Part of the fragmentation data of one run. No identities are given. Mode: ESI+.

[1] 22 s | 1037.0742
{"data": [[112.890, 4], [114.893, 5], [116.068, 100], [117.073, 6], [118.083, 4], [147.114, 6], [171.053, 7], [174.997, 6], [175.119, 5], [185.004, 4], [185.063, 4], [190.012, 6], [195.980, 5], [198.081, 4], [203.237, 5], [220.040, 6], [345.146, 5], [488.821, 4], [498.080, 4], [568.167, 3], [593.042, 4], [685.302, 4], [760.432, 4], [782.516, 5], [922.012, 66], [922.162, 6], [923.009, 13], [935.181, 4]]}

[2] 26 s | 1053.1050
{"data": [[136.060, 42], [136.080, 6], [171.053, 5], [175.001, 6], [190.010, 10], [247.155, 6], [325.087, 6], [715.088, 7], [805.537, 9], [922.013, 100], [923.010, 12], [923.995, 4], [945.000, 7]]}

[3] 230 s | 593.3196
{"data": [[82.007, 13], [86.092, 24], [87.094, 13], [162.046, 13], [171.073, 15], [172.076, 12], [183.142, 15], [185.089, 17], [199.183, 27], [211.139, 14], [215.137, 100], [219.127, 17], [227.176, 13], [230.154, 12], [235.088, 13], [251.177, 13], [302.168, 26], [307.670, 14], [316.117, 20], [349.086, 15], [355.174, 14], [374.131, 13], [424.951, 13], [428.186, 13], [434.241, 14], [443.239, 14], [447.182, 14], [456.278, 12], [476.188, 14], [485.210, 13], [495.171, 14], [507.467, 12], [518.692, 12], [573.294, 13], [574.253, 13], [583.308, 14]]}

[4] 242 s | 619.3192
{"data": [[86.091, 13], [116.925, 13], [120.078, 25], [133.980, 11], [143.116, 11], [149.018, 13], [173.091, 10], [177.110, 12], [183.148, 12], [201.122, 15], [204.071, 10], [215.137, 100], [216.141, 17], [217.082, 13], [219.149, 34], [220.147, 10], [221.148, 11], [223.105, 12], [236.084, 12], [244.092, 11], [247.147, 11], [256.123, 11], [258.108, 10], [263.133, 13], [284.197, 12], [288.151, 12], [302.171, 24], [341.191, 10], [362.169, 20], [394.670, 10], [399.265, 14], [412.274, 11], [458.284, 11], [541.287, 14], [541.323, 12], [594.810, 12]]}

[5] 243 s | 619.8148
{"data": [[74.024, 9], [77.035, 9], [102.050, 9], [120.086, 12], [129.096, 10], [130.876, 9], [132.095, 10], [136.072, 14], [141.090, 10], [169.129, 9], [171.112, 14], [185.090, 10], [187.072, 11], [201.118, 25], [215.136, 100], [216.140, 18], [217.076, 9], [217.146, 11], [217.178, 9], [219.147, 25], [230.122, 10], [233.176, 10], [242.144, 15], [263.104, 9], [284.154, 10], [302.173, 23], [305.182, 10], [337.200, 9], [362.173, 22], [364.165, 9], [371.190, 11], [409.176, 9], [412.263, 10], [422.214, 10], [425.254, 9], [570.777, 13]]}

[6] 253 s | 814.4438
{"data": [[75.097, 20], [103.078, 20], [120.086, 19], [120.094, 25], [159.090, 23], [173.125, 25], [174.129, 18], [197.127, 24], [200.112, 17], [201.121, 29], [209.203, 17], [215.140, 60], [228.135, 21], [235.112, 18], [273.139, 22], [301.129, 32], [314.203, 23], [315.110, 18], [315.165, 83], [369.209, 20], [455.230, 19], [459.249, 18], [469.224, 19], [473.249, 70], [487.222, 20], [501.246, 100], [502.249, 21], [555.285, 51], [565.275, 20], [572.319, 29], [573.324, 21], [582.229, 20], [582.306, 21], [583.298, 24], [600.311, 72], [601.315, 28]]}

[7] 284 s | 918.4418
{"data": [[94.887, 100], [120.074, 62], [134.033, 88], [192.881, 60], [203.109, 75], [205.110, 64], [207.112, 90], [215.141, 90], [217.111, 58], [233.155, 59], [237.109, 62], [250.170, 59], [253.113, 66], [281.168, 77], [312.157, 77], [350.127, 64], [397.245, 83], [415.266, 73], [446.169, 66], [464.240, 60], [474.226, 66], [526.239, 61], [627.910, 58], [634.347, 66], [644.261, 70], [670.366, 75], [686.385, 60], [689.696, 64], [706.154, 67], [751.948, 65], [772.320, 77], [793.750, 64], [800.929, 64], [827.765, 66], [860.510, 71], [861.951, 74]]}

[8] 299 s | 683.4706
{"data": [[84.076, 9], [134.877, 9], [136.077, 18], [152.153, 8], [171.099, 6], [174.118, 6], [175.027, 9], [182.026, 9], [195.093, 6], [210.170, 6], [212.106, 7], [226.161, 6], [251.159, 8], [278.949, 6], [287.146, 7], [351.226, 12], [353.180, 8], [353.229, 100], [354.231, 21], [355.227, 7], [363.172, 7], [367.268, 7], [371.171, 7], [409.229, 6], [427.155, 6], [448.790, 7], [449.123, 7], [450.489, 6], [452.884, 7], [456.963, 7], [460.275, 6], [466.093, 6], [477.835, 6], [491.132, 8], [498.063, 7], [680.296, 8]]}

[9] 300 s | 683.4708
{"data": [[109.097, 13], [133.082, 17], [162.092, 12], [166.164, 13], [174.058, 16], [201.120, 15], [205.123, 13], [223.948, 15], [240.143, 13], [244.133, 15], [245.184, 11], [248.100, 13], [259.084, 15], [301.002, 10], [304.170, 13], [307.141, 10], [321.088, 13], [350.953, 14], [351.162, 14], [351.211, 33], [352.221, 10], [353.232, 100], [354.228, 58], [368.930, 11], [382.220, 10], [388.213, 11], [400.875, 12], [417.185, 14], [418.034, 10], [429.154, 10], [429.211, 10], [430.237, 11], [470.187, 13], [471.183, 10], [597.884, 13], [616.339, 11]]}

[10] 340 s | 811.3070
{"data": [[102.085, 12], [104.971, 15], [184.076, 21], [184.102, 15], [227.136, 11], [228.108, 11], [252.105, 12], [269.000, 13], [283.199, 15], [335.207, 13], [349.198, 13], [359.352, 15], [360.254, 12], [367.161, 12], [375.943, 13], [409.156, 49], [410.153, 14], [422.231, 15], [425.136, 100], [426.138, 45], [427.144, 23], [429.191, 11], [430.357, 22], [440.874, 12], [492.264, 12], [541.067, 11], [560.977, 12], [597.267, 13], [602.998, 11], [650.070, 16], [677.804, 12], [705.886, 12], [714.180, 15], [723.903, 14], [728.242, 15], [736.052, 11]]}

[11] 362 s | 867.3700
{"data": [[211.171, 3], [212.131, 3], [218.910, 4], [256.900, 3], [411.177, 5], [415.927, 3], [434.192, 4], [437.191, 8], [438.205, 6], [444.156, 4], [452.279, 3], [453.167, 100], [454.170, 32], [455.171, 22], [456.167, 6], [517.801, 3], [577.371, 4], [731.329, 3], [732.802, 3], [751.359, 3]]}

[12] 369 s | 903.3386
{"data": [[188.140, 13], [215.138, 10], [275.194, 15], [363.202, 12], [377.003, 12], [389.973, 11], [415.209, 11], [421.218, 14], [423.203, 9], [433.008, 10], [436.174, 9], [437.199, 58], [438.202, 9], [439.010, 11], [453.172, 16], [462.238, 9], [472.159, 13], [476.306, 11], [477.200, 11], [489.136, 100], [489.291, 9], [490.133, 33], [491.129, 14], [492.141, 11], [493.141, 13], [508.144, 12], [510.189, 9], [530.168, 13], [672.185, 12], [778.146, 9], [795.151, 9], [810.940, 10], [827.216, 12], [843.966, 10], [845.150, 10], [863.125, 9]]}

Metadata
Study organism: Homo sapiens
Instrument: maXis
Preparation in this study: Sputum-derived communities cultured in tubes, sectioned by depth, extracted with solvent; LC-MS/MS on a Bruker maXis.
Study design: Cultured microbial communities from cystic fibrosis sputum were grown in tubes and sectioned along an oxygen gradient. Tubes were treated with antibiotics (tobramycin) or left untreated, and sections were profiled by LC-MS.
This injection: treatment: tobramycin; material: sputum culture section
Study: 3D WinCF Tubes
Repository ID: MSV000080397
